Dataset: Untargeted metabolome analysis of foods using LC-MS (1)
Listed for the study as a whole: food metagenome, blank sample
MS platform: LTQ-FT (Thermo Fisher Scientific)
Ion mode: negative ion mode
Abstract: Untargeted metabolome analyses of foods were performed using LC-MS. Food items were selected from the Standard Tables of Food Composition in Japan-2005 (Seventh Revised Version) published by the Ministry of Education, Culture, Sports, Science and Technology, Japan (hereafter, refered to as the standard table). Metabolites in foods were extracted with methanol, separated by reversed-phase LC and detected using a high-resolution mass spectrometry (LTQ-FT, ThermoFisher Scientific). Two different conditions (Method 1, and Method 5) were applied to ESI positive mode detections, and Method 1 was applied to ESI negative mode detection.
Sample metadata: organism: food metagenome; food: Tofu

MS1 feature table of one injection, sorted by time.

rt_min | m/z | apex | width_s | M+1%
52.73 | 973.503 | 2.5e4 | 22 | -
52.73 | 767.350 | 2.3e4 | 15 | 50
52.73 | 657.219 | 1.9e4 | 13 | 42
52.77 | 719.313 | 9.7e4 | 17 | 71
52.77 | 1213.567 | 7.4e4 | 17 | 61
52.77 | 742.316 | 3.8e4 | 17 | 68
52.81 | 1364.623 | 2.7e4 | 15 | 115
52.81 | 1382.632 | 1.9e4 | 28 | -
52.81 | 676.308 | 1.6e4 | 19 | -
52.81 | 627.284 | 1.6e4 | 15 | 87
52.85 | 1336.127 | 5.7e4 | 17 | 228
52.85 | 646.303 | 1.7e4 | 25 | 25
52.89 | 639.208 | 6.1e4 | 15 | 34
52.89 | 708.299 | 2.8e4 | 22 | 74
52.89 | 1089.551 | 2.0e4 | 15 | 45
52.89 | 1371.600 | 1.6e4 | 28 | 57
52.93 | 1097.520 | 9.3e4 | 15 | 54
52.93 | 957.508 | 3.4e4 | 17 | 46
52.93 | 1381.628 | 3.1e4 | 28 | -
52.93 | 660.300 | 1.9e4 | 18 | 86
52.98 | 575.214 | 6.3e4 | 13 | 28
53.02 | 1105.546 | 7.7e4 | 15 | 48
53.02 | 1189.568 | 3.6e4 | 15 | 60
53.06 | 1321.611 | 6.3e4 | 13 | 69
53.06 | 1409.626 | 5.6e4 | 13 | 79
53.06 | 669.305 | 5.2e4 | 16 | 85
53.06 | 642.290 | 3.8e4 | 16 | 61
53.06 | 687.287 | 2.4e4 | 16 | 67
53.06 | 1293.617 | 2.4e4 | 10 | 54
53.11 | 1119.562 | 5.7e4 | 18 | 63
53.11 | 647.272 | 4.6e4 | 18 | 38
53.15 | 704.308 | 9.3e4 | 16 | 87
53.15 | 1207.579 | 2.0e4 | 16 | 50
53.20 | 1295.596 | 5.3e4 | 13 | 64
53.20 | 580.282 | 2.9e4 | 16 | 53
53.20 | 602.276 | 1.8e4 | 16 | 55
53.20 | 1205.563 | 1.7e4 | 16 | 64
53.24 | 1349.606 | 3.3e4 | 13 | 63
53.24 | 857.288 | 2.9e4 | 15 | 39
53.28 | 1067.510 | 2.8e4 | 15 | 58
53.28 | 1033.488 | 1.9e4 | 15 | 62
53.36 | 1247.575 | 4.4e4 | 22 | 69
53.36 | 967.291 | 1.6e4 | 14 | 56
53.40 | 1451.637 | 8.6e4 | 14 | 72
53.40 | 1003.515 | 7.8e4 | 17 | 54
53.40 | 1394.135 | 2.3e4 | 11 | 42
53.40 | 957.509 | 2.3e4 | 15 | 62
53.40 | 956.374 | 2.2e4 | 13 | 94
53.40 | 668.316 | 1.6e4 | 17 | 63
53.44 | 1439.638 | 8.3e4 | 11 | 74
53.44 | 529.136 | 6.7e4 | 15 | 25
53.44 | 933.371 | 3.1e4 | 15 | 85
53.44 | 1279.599 | 2.9e4 | 11 | 62
53.44 | 690.538 | 1.6e4 | 11 | -
53.47 | 509.086 | 7.4e4 | 17 | 25
53.47 | 993.234 | 5.5e4 | 13 | 51
53.47 | 1291.601 | 5.0e4 | 15 | 114
53.47 | 269.046 | 3.1e4 | 17 | 14
53.47 | 535.110 | 3.0e4 | 27 | -
53.47 | 983.206 | 3.0e4 | 15 | 46
53.47 | 536.105 | 2.5e4 | 17 | 30
53.47 | 633.951 | 2.0e4 | 19 | 24
53.51 | 873.451 | 7.1e4 | 15 | 43
53.51 | 804.333 | 6.3e4 | 13 | 79
53.51 | 1241.591 | 5.6e4 | 15 | 119
53.51 | 831.339 | 2.9e4 | 10 | 88
53.51 | 661.309 | 2.7e4 | 15 | 55
53.51 | 684.312 | 1.7e4 | 15 | 64
53.54 | 1090.055 | 8.0e4 | 10 | 34
53.54 | 1125.530 | 6.3e4 | 13 | 61
53.54 | 854.342 | 3.8e4 | 13 | 77
53.54 | 1099.537 | 2.3e4 | 13 | 59
53.54 | 690.561 | 2.0e4 | 13 | -
53.54 | 1189.516 | 1.9e4 | 20 | -
53.54 | 913.483 | 1.9e4 | 15 | 41
53.54 | 1277.622 | 1.9e4 | 18 | 65
53.54 | 613.832 | 1.8e4 | 13 | -
53.58 | 1190.070 | 7.9e4 | 13 | 29
53.58 | 505.100 | 3.3e4 | 42 | 26
53.58 | 1135.485 | 2.3e4 | 16 | 44
53.58 | 1212.568 | 2.2e4 | 11 | 103
53.61 | 742.317 | 9.8e4 | 13 | 65
53.61 | 719.315 | 7.4e4 | 13 | 61
53.61 | 1135.508 | 5.2e4 | 16 | 27
53.61 | 696.312 | 3.9e4 | 16 | 65
53.61 | 613.842 | 1.7e4 | 25 | -
53.65 | 690.572 | 1.9e4 | 30 | -
53.73 | 646.303 | 5.6e4 | 17 | 52
53.73 | 1377.637 | 2.8e4 | 17 | 80
53.73 | 1247.609 | 2.1e4 | 15 | 53
53.77 | 641.318 | 8.1e4 | 15 | 28
53.77 | 725.340 | 5.2e4 | 15 | 34
53.77 | 1097.521 | 3.4e4 | 15 | 50
53.77 | 811.377 | 3.0e4 | 15 | 43
53.77 | 1265.584 | 1.6e4 | 15 | 63
53.81 | 1349.602 | 2.7e4 | 15 | 74
53.86 | 1197.583 | 2.8e4 | 15 | 125
53.86 | 1307.622 | 2.2e4 | 18 | 22
53.90 | 491.287 | 5.6e4 | 18 | 24
53.90 | 899.467 | 5.0e4 | 15 | 47
